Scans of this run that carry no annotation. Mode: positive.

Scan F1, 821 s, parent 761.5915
     Ion m/z    Rel. Int.
-------------------------
    761.5926           84
    759.6424           12
    759.5781           13
    758.5816           29
    757.5681           13
    505.3464           28
    502.4217           11
    501.3991           12
    500.3956          100
    483.3927           11
    482.3849           37
    406.3320           13
    236.1494           27
    211.0940           18

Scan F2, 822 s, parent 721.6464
     Ion m/z    Rel. Int.
-------------------------
    721.6487          100
    719.6335           20
    719.5961           12
    719.4961           12
    484.3721           11
    474.4177           16
    460.3996            8
    439.3867           16
    381.3187           20
    380.3214           37
    379.3006            9
    352.2825            8
    236.1487            8
    222.1364           11

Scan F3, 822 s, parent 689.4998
     Ion m/z    Rel. Int.
-------------------------
    689.4987          100
    687.5634            9
    687.4495            9
    686.5889            8
    686.5504            8
    580.4039            8
    579.3870           15
    578.3838            8
    577.3751           28
    467.2568           10
    465.2511           17
    380.3249            9
    273.2549            8
    133.0915            8

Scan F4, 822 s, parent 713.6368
     Ion m/z    Rel. Int.
-------------------------
    713.6400          100
    711.6139           20
    710.6411           40
    710.5911           19
    709.6451           17
    709.5768           24
    488.4373           35
    475.4153           31
    474.4817           15
    474.3843           89
    461.3750           16
    456.3764           15
    236.1515           59
    114.0634           19

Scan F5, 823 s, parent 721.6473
     Ion m/z    Rel. Int.
-------------------------
    721.6464          100
    719.6241           14
    719.4941           17
    488.4015           12
    486.4105           19
    472.3934           10
    460.4014           14
    458.3839           15
    439.3880           10
    381.3172           15
    380.3197           57
    265.2567           10
    236.1570           13
    116.0705           10

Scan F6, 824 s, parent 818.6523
     Ion m/z    Rel. Int.
-------------------------
    818.6472           27
    816.5782           37
    815.5757           83
    815.0818           11
    814.5706           79
    550.4062            8
    537.2778           37
    536.2719          100
    535.2692           47
    534.2595           13
    438.2842            9
    409.2281            7
    392.2831           11
    279.0939            9

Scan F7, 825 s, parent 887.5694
     Ion m/z    Rel. Int.
-------------------------
    887.5638          100
    885.5808           75
    885.5659           52
    884.6155           86
    868.5390           18
    611.2814           20
    610.2831           21
    609.2684           24
    608.2624           27
    594.2726           23
    593.2725           53
    592.2619           24
    534.2519           21
    533.2545           28

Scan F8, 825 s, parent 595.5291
     Ion m/z    Rel. Int.
-------------------------
    595.5239          100
    593.5104            7
    592.5822            7
    592.5502            7
    592.4845            5
    580.5626            5
    567.9924            6
    355.0682            4
    319.2418            5
    254.2442            7

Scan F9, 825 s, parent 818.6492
     Ion m/z    Rel. Int.
-------------------------
    818.6470           41
    816.7091           11
    816.5697           23
    815.5666           95
    814.5641           81
    553.3660            8
    538.2743           12
    537.2683           59
    536.2709          100
    535.2640           84
    534.2599           22
    508.2780            7
    462.2381            9
    280.1552            8

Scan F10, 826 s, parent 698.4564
     Ion m/z    Rel. Int.
-------------------------
    698.4519          100
    696.5771           20
    642.3884           13
    607.4220            8
    606.4167           15
    496.3774            8
    460.3942            8
    460.3639            8
    458.3799            8
    440.3171           15
    286.2153            8
    236.1499           10
    172.1336           12
    157.0665           10

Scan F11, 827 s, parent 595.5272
     Ion m/z    Rel. Int.
-------------------------
    595.5246          100
    593.4995            5
    591.5464            3
    284.2990            4
    255.1667            4
    245.0942            5
    159.1147            4
    147.1168            4
    145.0968            7
    133.0858            7

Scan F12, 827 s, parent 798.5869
     Ion m/z    Rel. Int.
-------------------------
    798.5815          100
    796.5913           15
    796.5148            8
    795.7687            7
    795.6815            8
    795.5882           25
    794.5420            8
    687.4697            9
    686.4573            7
    574.3477           10
    515.2476           10
    236.1419           10
    122.0963           10
    118.1187           10

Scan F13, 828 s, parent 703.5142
     Ion m/z    Rel. Int.
-------------------------
    703.5108          100
    701.5807           13
    701.4516            6
    700.6587            7
    700.5793           11
    700.4587            6
    699.5846           13
    699.4586            5
    592.3930           15
    591.3857           27
    479.2637           11
    472.3699            6
    454.3557            7
    164.0900           12

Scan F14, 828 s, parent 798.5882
     Ion m/z    Rel. Int.
-------------------------
    798.5864          100
    796.7491            5
    796.6703            5
    796.5882           10
    795.6512            5
    794.7433            5
    794.5560            5
    687.4668            8
    686.4542           10
    574.3312            6
    516.3817            4
    516.2555            6
    339.2929            4
    269.7211            5

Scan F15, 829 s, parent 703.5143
     Ion m/z    Rel. Int.
-------------------------
    703.5116          100
    701.5699            5
    700.6323            3
    700.5830            2
    699.6118            2
    699.5650            4
    592.3868            8
    591.3855           21
    480.2585            4
    479.2578            6
    472.3677            3
    405.1779            3
    349.1343            3
    164.0902            2

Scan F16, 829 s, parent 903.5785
     Ion m/z    Rel. Int.
-------------------------
    903.5739          100
    901.5626           27
    899.6121           13
    887.5676           11
    625.2740           29
    624.2966           27
    623.2816           15
    609.2695           10
    607.2573           25
    592.2633           14
    591.2539           26
    565.2699           22
    563.2488           14
    547.2305           12

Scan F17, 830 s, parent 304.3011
     Ion m/z    Rel. Int.
-------------------------
    304.2999          100
    212.2362           20

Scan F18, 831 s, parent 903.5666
     Ion m/z    Rel. Int.
-------------------------
    903.5621          100
    901.5447           35
    885.5215           14
    626.2664           16
    625.2675           49
    624.2575           12
    623.2855           18
    608.2595           13
    607.2469           51
    592.2667           12
    591.2570           29
    547.2255           13
    531.2375           18
    503.2318           14

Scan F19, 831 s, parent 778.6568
     Ion m/z    Rel. Int.
-------------------------
    778.6511          100
    775.5500           11
    517.4241           11
    516.4125           32
    515.4221           12
    514.4101           35
    514.3677           12
    502.4174           10
    501.3893           19
    500.4676           10
    500.3919           35
    483.3824           11
    236.1470           13
    104.1037           11

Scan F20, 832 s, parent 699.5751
     Ion m/z    Rel. Int.
-------------------------
    699.5781           62
    697.5869           19
    696.5775           38
    592.3891           30
    591.3885          100
    552.4073           14
    479.2618           57
    472.3610           14
    461.2471           14
    460.3996           30
    439.2680           13
    327.1383           15
    181.0494           13
    153.0584           13

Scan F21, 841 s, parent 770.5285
     Ion m/z    Rel. Int.
-------------------------
    768.6436           10
    767.6510            5
    767.5948            7
    766.6518           12
    726.3926            8
    664.4614            6
    663.4445            6
    514.4271            5
    504.1060            5
    502.4049            8
    501.4045            6
    496.2751            5
    109.0771            8
    108.0805          100

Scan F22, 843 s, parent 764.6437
     Ion m/z    Rel. Int.
-------------------------
    764.6365          100
    761.5834           13
    760.5854           19
    664.4554           36
    663.4492           34
    607.3889           17
    551.3225           16
    514.4077           10
    502.4062           13
    501.4008           20
    500.3938           63
    496.2637           13
    495.2656           32
    236.1495           41

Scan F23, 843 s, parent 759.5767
     Ion m/z    Rel. Int.
-------------------------
    759.5723          100
    664.4587           16
    663.4520           44
    648.4527           10
    647.4484           31
    552.3380            8
    551.3256           28
    535.3203           11
    500.3916           15
    495.2643           21
    482.3853           10
    421.3582            8
    100.0727           10
     94.0650           13

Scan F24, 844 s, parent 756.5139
     Ion m/z    Rel. Int.
-------------------------
    754.6521           48
    753.6492           41
    752.6407           22
    648.4559           20
    647.4465          100
    535.3248           38
    502.4047           17
    495.2725           19
    475.3805           24
    474.3791           18
    423.1897           24
    237.1513           21
    236.1464           34
     94.0648           48

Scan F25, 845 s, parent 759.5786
     Ion m/z    Rel. Int.
-------------------------
    759.5746          100
    757.5988            6
    664.4496            6
    663.4524           12
    649.4677            5
    648.4562            7
    647.4514           22
    551.3196            5
    535.3248           11
    500.3929           18
    495.2632            6
    482.3837            6
    406.3278            6
    236.1499           12

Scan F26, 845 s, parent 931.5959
     Ion m/z    Rel. Int.
-------------------------
    931.5952          100
    929.5801           54
    653.3028           31
    651.2781           29
    610.2686           19
    609.2697           40
    608.2604           27
    607.2567           24
    593.2764           44
    566.2934           16
    565.2435           30
    550.2505           15
    549.2507           21
    503.2474           25

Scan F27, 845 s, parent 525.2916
     Ion m/z    Rel. Int.
-------------------------
    525.2885          100
    523.6061           15
    523.4467            5
    523.2703           27
    523.2245            6
    522.6022           12
    270.3080            7

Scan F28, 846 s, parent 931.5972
     Ion m/z    Rel. Int.
-------------------------
    931.5920          100
    929.5795           39
    885.5556           11
    655.2957           11
    654.2983           17
    653.2921           31
    652.2854           12
    609.2686           11
    608.2599           22
    593.2719           15
    566.2542           15
    565.2435           31
    549.2505           15
    503.2417           11

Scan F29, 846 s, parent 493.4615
     Ion m/z    Rel. Int.
-------------------------
    493.4602          100
    491.2925            8
    393.1958            5

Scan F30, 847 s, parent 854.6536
     Ion m/z    Rel. Int.
-------------------------
    854.6522          100
    852.7346           10
    852.5506           10
    851.6509            9
    851.5634            8
    743.5413           18
    655.3593            8
    588.4746            9
    587.4587           10
    585.4453           16
    565.2584            9
    363.9292            8
    122.0939           15
    118.1234           14

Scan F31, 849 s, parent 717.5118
     Ion m/z    Rel. Int.
-------------------------
    717.5084          100
    715.5711            8
    715.4977            3
    715.3787            6
    714.6394            6
    714.5698            3
    713.6154            8
    380.3122            3
    378.3028            3
    294.1866            5
    249.1810            4
    236.1484            4
    142.9402            5
    136.0413            5

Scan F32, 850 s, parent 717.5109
     Ion m/z    Rel. Int.
-------------------------
    717.5063          100
    715.3720            3
    713.6167            2
    648.4606            2
    580.2594            2
    540.9324            2
    439.3883            4
    380.3126            5
    307.1867            2
    277.8348            2
    214.9975            2
    146.1168            2
    142.9386            2
    109.0985            3

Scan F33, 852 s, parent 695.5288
     Ion m/z    Rel. Int.
-------------------------
    695.5202           18
    693.5123            6
    526.5042            6
    525.5025           26
    504.5246            5
    459.3849            4
    447.3033            6
    397.3403            6
    353.2711            6
    195.0145            7
    194.0191           13
    193.0145          100
    175.1322            5
    160.9861           15

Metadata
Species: Cyanobacteria
MS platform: maXis
Study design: A crude extract library of field-collected marine cyanobacteria from Panama and the Red Sea, profiled by LC-MS/MS for natural product discovery. Each run is a different field collection, with no designed comparison between groups.
Preparation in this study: Crude extracts of field-collected cyanobacteria analysed by LC-MS/MS on a Bruker maXis instrument.
Method: maXis LC-MS/MS
Material: field-collected marine cyanobacteria crude extract
Project: Marine Cyanobacteria of Panamanian and Red Sea Origin
